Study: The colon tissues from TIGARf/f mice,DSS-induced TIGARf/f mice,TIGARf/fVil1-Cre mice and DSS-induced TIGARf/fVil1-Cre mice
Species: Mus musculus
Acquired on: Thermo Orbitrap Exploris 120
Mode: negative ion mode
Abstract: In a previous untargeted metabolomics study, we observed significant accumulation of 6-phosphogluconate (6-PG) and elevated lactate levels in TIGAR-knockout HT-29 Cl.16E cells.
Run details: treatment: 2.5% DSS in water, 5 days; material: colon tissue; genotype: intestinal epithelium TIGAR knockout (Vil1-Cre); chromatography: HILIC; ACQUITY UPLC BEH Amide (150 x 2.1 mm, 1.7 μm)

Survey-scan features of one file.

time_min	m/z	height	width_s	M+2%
0.99	379.1431	4.5e5	2	-
0.99	263.1311	4.4e5	2	-
0.99	585.4377	4.0e5	1	-
0.99	236.1052	3.5e5	3	-
0.99	399.2182	3.3e5	3	-
0.99	908.4070	3.3e5	2	-
0.99	183.0047	3.1e5	3	-
0.99	217.8782	3.0e5	4	-
0.99	499.3581	2.8e5	3	-
0.99	247.8923	2.4e5	9	-
0.99	248.1655	1.2e6	1	-
0.99	195.1390	6.0e5	2	-
0.99	298.1296	5.3e5	9	-
0.99	489.1900	5.3e5	4	-
0.99	673.3577	4.8e5	2	-
0.99	173.9866	4.5e5	2	-
0.99	244.8971	4.3e5	8	-
0.99	273.1343	3.7e5	3	-
0.99	276.9431	3.4e5	4	-
0.99	309.1736	2.9e5	7	-
1.00	417.2097	1.4e6	2	-
1.00	465.3222	6.5e5	1	-
1.00	183.0127	5.3e5	3	-
1.00	171.8853	3.5e5	4	-
1.00	250.1448	2.6e5	5	-
1.00	156.9908	2.5e5	3	-
1.00	217.9605	2.4e5	9	-
1.00	277.1444	1.5e6	3	-
1.00	158.0611	1.4e6	2	-
1.00	209.1547	1.1e6	3	-
1.00	396.1457	1.0e6	3	-
1.00	420.2752	7.4e5	1	-
1.00	716.3650	5.6e5	1	-
1.00	483.3142	5.0e5	3	-
1.00	409.1451	3.9e5	1	-
1.00	198.9042	3.4e5	7	-
1.00	136.9993	3.0e5	1	-
1.00	415.2611	2.5e5	1	-
1.00	659.3424	2.5e5	1	-
1.00	358.9455	2.3e5	5	-
1.00	211.9467	2.3e5	7	-
1.00	144.8664	2.0e5	1	-
1.00	422.2058	1.8e5	2	-
1.00	369.1269	1.7e5	2	-
1.01	293.1246	1.1e6	1	-
1.01	475.3441	6.6e5	1	-
1.01	413.2460	6.0e5	1	-
1.01	209.0675	5.9e5	1	-
1.01	475.1744	5.1e5	4	-
1.01	213.0153	3.8e5	2	-
1.01	259.1190	3.4e5	1	-
1.01	441.2318	3.2e5	1	-
1.01	124.0016	2.1e5	6	-
1.01	119.0170	4.6e5	10	-
1.01	172.9579	3.8e5	5	-
1.01	191.1077	2.5e5	1	-
1.01	336.9099	1.8e5	3	-
1.01	372.2751	1.6e5	1	-
1.01	485.2791	7.6e5	2	-
1.01	166.0510	6.8e5	2	-
1.01	202.0090	6.0e5	2	-
1.01	162.9537	5.0e5	1	-
1.01	413.1404	3.5e5	1	-
1.01	440.1595	2.9e5	1	-
1.01	387.2749	2.2e5	1	-
1.01	325.3112	2.0e5	2	-
1.01	212.0750	1.6e5	7	-
1.02	160.9567	7.9e5	1	-
1.02	179.0713	6.4e5	1	-
1.02	557.2018	4.4e5	1	42
1.02	386.3272	2.6e5	1	-
1.02	213.9638	2.4e5	1	-
1.02	325.1649	2.1e5	2	-
1.02	167.0098	1.8e5	2	-
1.02	379.1555	9.6e5	3	-
1.02	382.1301	3.6e5	3	-
1.02	384.3115	2.8e5	2	-
1.02	412.3428	2.8e5	2	-
1.02	642.2255	2.5e5	1	-
1.02	126.9956	1.7e5	1	-
1.03	111.0200	2.0e5	3	-
1.03	461.1590	2.0e5	3	-
1.03	169.0870	1.8e5	2	-
1.03	382.2954	1.7e5	1	-
1.03	241.0870	7.8e5	2	-
1.03	337.1846	3.2e5	5	-
1.03	161.0357	2.2e5	2	-
1.03	358.2956	1.9e5	1	-
1.03	304.2280	1.8e5	1	-
1.04	315.1454	9.8e5	2	-
1.04	152.0353	7.4e5	2	-
1.04	243.1026	6.1e5	2	-
1.04	323.1687	3.7e5	6	-
1.04	155.0714	2.0e5	2	-
1.04	171.0219	1.7e5	4	-
1.04	735.3038	1.7e5	1	-
1.04	385.1651	3.0e5	3	-
1.04	379.2485	3.0e5	2	-
1.04	397.2590	2.9e5	2	-
1.04	149.0608	2.0e5	3	-
1.04	534.1978	1.9e5	1	-
1.04	469.0288	1.7e5	5	-
1.04	299.0062	1.6e5	6	-
1.04	339.3263	1.6e5	4	-
1.05	317.1614	5.8e5	2	-
1.05	149.0096	5.5e5	1	-
1.05	479.2833	3.4e5	2	-
1.05	680.1621	2.6e5	2	-
1.05	166.0404	2.3e5	1	-
1.05	291.0909	2.0e5	1	-
1.05	367.0327	1.9e5	3	-
1.05	154.0146	1.8e5	2	-
1.05	377.1393	1.6e5	2	-
1.05	151.0401	1.2e6	1	-
1.05	456.2025	1.1e6	2	-
1.05	697.1773	7.5e5	2	-
1.05	233.9714	6.1e5	2	-
1.05	449.1735	5.9e5	2	34
1.05	529.3042	3.2e5	2	-
1.05	240.1031	2.2e5	2	-
1.05	135.9532	2.1e5	2	-
1.05	700.1518	1.8e5	2	-
1.06	185.1547	3.5e5	3	-
1.06	296.9799	3.0e5	1	-
1.06	170.0282	2.4e5	1	-
1.06	227.1078	3.2e5	1	-
1.06	241.2172	3.0e5	5	-
1.06	294.0054	1.8e5	2	-
1.06	116.9725	1.5e5	6	-
1.07	144.0454	1.4e6	1	-
1.07	201.0255	5.9e5	10	-
1.07	333.1560	3.6e5	1	-
1.07	271.0836	3.5e5	1	-
1.07	428.1699	3.2e5	2	-
1.07	421.1409	2.3e5	2	-
1.07	179.0238	1.9e5	3	-
1.07	269.2122	1.6e5	3	-
1.07	283.1105	5.8e5	2	-
1.07	475.3426	4.0e5	2	-
1.07	283.1374	3.7e5	3	-
1.07	475.2613	2.7e5	1	-
1.07	335.0233	2.2e5	2	-
1.07	168.0302	2.1e5	3	-
1.07	235.0827	1.8e5	2	-
1.08	203.0823	1.4e6	2	-
1.08	515.3375	5.4e5	2	-
1.08	385.3106	4.4e5	2	-
1.08	208.0727	5.3e5	2	-
1.08	387.3266	4.2e5	2	-
1.08	448.1740	3.6e5	2	-
1.08	231.9436	3.4e5	6	-
1.08	428.1857	3.1e5	1	-
1.08	501.3582	2.1e5	2	-
1.09	253.1433	1.3e6	4	-
1.09	505.1350	1.0e6	1	-
1.09	361.3119	8.7e5	2	-
1.09	153.0227	5.9e5	2	-
1.09	291.2330	4.4e5	1	-
1.09	523.3019	3.2e5	1	-
1.09	521.2860	2.8e5	1	-
1.09	447.3454	2.6e5	1	-
1.09	225.9267	2.0e5	7	-
1.09	421.1558	2.0e5	1	-
1.09	403.1349	2.0e5	1	-
1.09	479.3729	1.7e5	1	-
1.09	383.2952	1.7e5	1	-
1.09	439.3175	1.6e5	5	-
1.09	430.3536	1.6e5	1	-
1.09	441.2987	1.4e6	2	-
1.09	321.1319	1.3e6	2	-
1.09	439.2828	1.3e6	1	-
1.09	121.0294	1.2e6	1	-
1.09	324.1066	8.0e5	1	-
1.09	415.2836	7.7e5	2	-
1.09	351.3265	3.8e5	2	-
1.09	330.7621	3.2e5	2	-
1.09	328.7643	3.1e5	2	-
1.09	442.2574	2.8e5	2	-
1.09	444.2727	2.7e5	1	-
1.09	213.1861	2.5e5	2	-
1.09	297.2436	2.1e5	2	-
1.09	488.1195	2.0e5	1	-
1.09	193.0870	1.7e5	2	-
1.09	401.8980	1.7e5	3	-
1.10	135.0452	1.2e6	2	-
1.10	403.2120	1.1e6	1	-
1.10	223.0283	8.7e5	2	-
1.10	487.1972	7.0e5	2	-
1.10	154.0635	6.7e5	1	-
1.10	437.2671	5.8e5	1	-
1.10	343.1910	5.6e5	1	-
1.10	101.0608	4.4e5	2	-
1.10	339.3268	4.4e5	2	-
1.10	419.3141	4.1e5	2	-
1.10	335.1107	3.8e5	1	-
1.10	167.1441	3.7e5	1	-
1.10	182.0585	3.2e5	1	-
1.10	713.5485	3.2e5	1	-
1.10	284.1043	1.9e5	1	-
1.10	209.9901	8.3e5	3	-
